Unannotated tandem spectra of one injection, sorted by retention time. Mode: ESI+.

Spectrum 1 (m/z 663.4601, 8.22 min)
INTERMEDIATE, 10-40%: 157.1244 660.4609 103.0438 491.2780 433.2464 186.1252 634.4295 447.2969 99.0816
DOMINANT, >40%: 117.0951 661.4629 108.0896 175.1375 87.0497

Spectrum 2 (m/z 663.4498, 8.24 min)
INTERMEDIATE, 10-40%: 607.3635 161.0820
DOMINANT, >40%: 117.0954 661.4606 634.4254 233.1761 491.2705 87.0481 660.4518 99.0840 108.0892 255.1632 661.4141 549.3203

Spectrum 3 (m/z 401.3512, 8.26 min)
MINOR, <10%: 95.0897 135.1201 109.1050 147.1201 107.0892 133.1044 121.1041 161.1361 110.0719
INTERMEDIATE, 10-40%: 383.3316 123.0835 299.2384
DOMINANT, >40%: 109.0682 97.0684

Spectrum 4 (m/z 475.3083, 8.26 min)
MINOR, <10%: 419.2431 252.0532 473.3359
INTERMEDIATE, 10-40%: 364.1752 308.1141
DOMINANT, >40%: 363.1729 307.1113 251.0490

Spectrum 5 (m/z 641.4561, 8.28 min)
INTERMEDIATE, 10-40%: 175.1396 313.2017 89.0631
DOMINANT, >40%: 117.0961 612.4175 87.0487 99.0821 447.2596 157.1260 389.2217

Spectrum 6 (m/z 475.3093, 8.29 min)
MINOR, <10%: 252.0504 473.3438
INTERMEDIATE, 10-40%: 364.1785 308.1173
DOMINANT, >40%: 363.1732 251.0485 307.1116

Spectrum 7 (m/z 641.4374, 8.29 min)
INTERMEDIATE, 10-40%: 389.2534
DOMINANT, >40%: 612.4223 175.1368 233.1753 117.0927 447.2515 621.3829 447.2845 505.2945 157.1274 390.2144 115.0786

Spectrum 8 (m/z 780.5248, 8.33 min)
INTERMEDIATE, 10-40%: 115.0801 233.1781 87.0477 157.1080 157.1240 447.2896 108.0888 186.1255 505.3247 137.1083 99.0835 389.2559
DOMINANT, >40%: 175.1362 117.0944

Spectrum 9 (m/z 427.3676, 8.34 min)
MINOR, <10%: 137.0996 149.0996 163.1147 203.1095 219.1375 175.1159 217.1231
INTERMEDIATE, 10-40%: 177.0944 166.0967 205.1254 191.1077
DOMINANT, >40%: 165.0941

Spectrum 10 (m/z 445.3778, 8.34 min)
MINOR, <10%: 203.1089 109.1040 231.1386 217.1256 219.1406
INTERMEDIATE, 10-40%: 205.1247 191.1107 149.0984 177.0931 175.1150 427.3583 166.0963 163.1155
DOMINANT, >40%: 165.0937

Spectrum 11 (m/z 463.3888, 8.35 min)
MINOR, <10%: 163.1145 149.0983 428.3618 219.1408 203.1453 83.0892
INTERMEDIATE, 10-40%: 427.3594 205.1253 177.0939 166.0972 191.1086 203.1091 231.1406
DOMINANT, >40%: 165.0940

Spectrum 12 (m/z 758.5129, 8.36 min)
INTERMEDIATE, 10-40%: 449.2380 99.0840 157.1260 505.3376 108.0905 447.2957 739.4404 389.2508 275.1127 313.1993
DOMINANT, >40%: 175.1352 117.0943 233.1752 103.0429

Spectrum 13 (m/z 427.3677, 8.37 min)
MINOR, <10%: 219.1409 203.1091 163.1141 137.0990 83.0897 151.0782 175.1162 173.0999
INTERMEDIATE, 10-40%: 166.0979 177.0921 149.1006 205.1230 191.1088
DOMINANT, >40%: 165.0934

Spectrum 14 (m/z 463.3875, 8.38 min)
MINOR, <10%: 166.0960 428.3662 219.1404 189.1327 203.1121 83.0885 192.1142 233.1559
INTERMEDIATE, 10-40%: 205.1240 427.3580 191.1104 149.1025 231.1410
DOMINANT, >40%: 165.0942

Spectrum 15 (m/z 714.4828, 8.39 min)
INTERMEDIATE, 10-40%: 477.2683 157.1280 137.1092 115.0791 99.0849 685.4657 686.4689 389.2542 331.2139 447.2924
DOMINANT, >40%: 175.1349 117.0944 108.0888 87.0493

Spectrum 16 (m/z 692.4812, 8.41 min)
INTERMEDIATE, 10-40%: 87.0480 184.0761 291.2186 103.0438 375.2024 115.0788 186.1292 99.0837 665.4030 491.2746 157.1263
DOMINANT, >40%: 175.1362 117.0939 108.0893

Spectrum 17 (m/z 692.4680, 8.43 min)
INTERMEDIATE, 10-40%: 549.3225 103.0440 157.1257 433.2481 665.4079 491.2828 87.0484 184.0739 233.1741 663.4475
DOMINANT, >40%: 117.0942 108.0875 175.1363 99.0838

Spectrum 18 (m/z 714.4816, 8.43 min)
INTERMEDIATE, 10-40%: 685.4651 87.0463 389.2505 628.4087 593.3421 651.3724 115.0797
DOMINANT, >40%: 175.1367 157.1241 117.0913 331.2090 354.0830 108.0893 681.4257

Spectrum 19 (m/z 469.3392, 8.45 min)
MINOR, <10%: 205.0483
INTERMEDIATE, 10-40%: 188.0427
DOMINANT, >40%: 187.0388

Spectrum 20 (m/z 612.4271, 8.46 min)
INTERMEDIATE, 10-40%: 505.3270 485.3581 506.3386 186.1275 331.2039 587.0407 594.3667 313.2013 157.1049
DOMINANT, >40%: 609.3369 117.0944 175.1331 389.2495 610.3486

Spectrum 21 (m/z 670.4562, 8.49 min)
INTERMEDIATE, 10-40%: 157.1263 133.0889 642.4318 641.9343 233.1779 389.2474 389.2231 115.0789 447.2509 331.2148 186.1219 447.2878
DOMINANT, >40%: 117.0951 641.4406

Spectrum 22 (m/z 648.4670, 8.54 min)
INTERMEDIATE, 10-40%: 612.9165 612.4163 313.2009 645.4072 233.1833 137.1087
DOMINANT, >40%: 117.0920 175.1349 87.0477 99.0846 157.1258 108.0914 115.0791 331.2144

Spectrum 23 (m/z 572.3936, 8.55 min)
DOMINANT, >40%: 569.3791 313.2000 509.2943

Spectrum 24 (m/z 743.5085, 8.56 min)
INTERMEDIATE, 10-40%: 137.1094 233.1790 419.2244 563.3790 115.0794 215.1477 447.2865 651.3954
DOMINANT, >40%: 175.1373 117.0933 99.0838 157.1259 108.0905 389.2513

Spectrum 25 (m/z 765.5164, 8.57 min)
INTERMEDIATE, 10-40%: 447.2939 763.5370 695.4128 505.3319 186.1281 763.1700 463.2526
DOMINANT, >40%: 117.0944 175.1354 108.0899 157.1084 115.0788 233.1785 389.2486

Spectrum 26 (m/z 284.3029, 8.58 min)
INTERMEDIATE, 10-40%: 135.1177
DOMINANT, >40%: 102.0964 74.0649

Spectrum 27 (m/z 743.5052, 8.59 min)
INTERMEDIATE, 10-40%: 115.0798 419.2308 709.4349 108.0879 103.0428 505.3361
DOMINANT, >40%: 117.0940 175.1347 87.0489 233.1783 99.0846 651.3951 186.1286 389.2520

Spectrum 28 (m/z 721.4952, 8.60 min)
INTERMEDIATE, 10-40%: 718.4648 115.0776 549.3307 433.2416 447.2961 137.1117 101.1009 184.0772
DOMINANT, >40%: 117.0948 175.1349 233.1772 157.1253 99.0842 108.0911

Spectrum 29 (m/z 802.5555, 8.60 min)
INTERMEDIATE, 10-40%: 99.0847 711.4502 115.0778 653.4088 595.3638
DOMINANT, >40%: 117.0952 175.1348 157.1246 87.0490 769.4857 562.3766 446.2898 173.0987 313.2031

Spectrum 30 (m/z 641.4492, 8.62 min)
INTERMEDIATE, 10-40%: 157.1072 157.1254 175.1338 87.0487
DOMINANT, >40%: 447.2955 389.2520 117.0960 505.3341 506.3422 115.0786 621.4158 563.3790 108.0902 233.1779

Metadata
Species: Mus musculus
Acquired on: impact
Treatment: uninfected control
Method: LC-MS C18 positive ESI, maXis Impact
Health: healthy
Infection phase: pre
Latitude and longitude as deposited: 32.84 N, 117.26 W
Material: feces
Time: day 0 post-infection
Extract: 50% methanol
MassIVE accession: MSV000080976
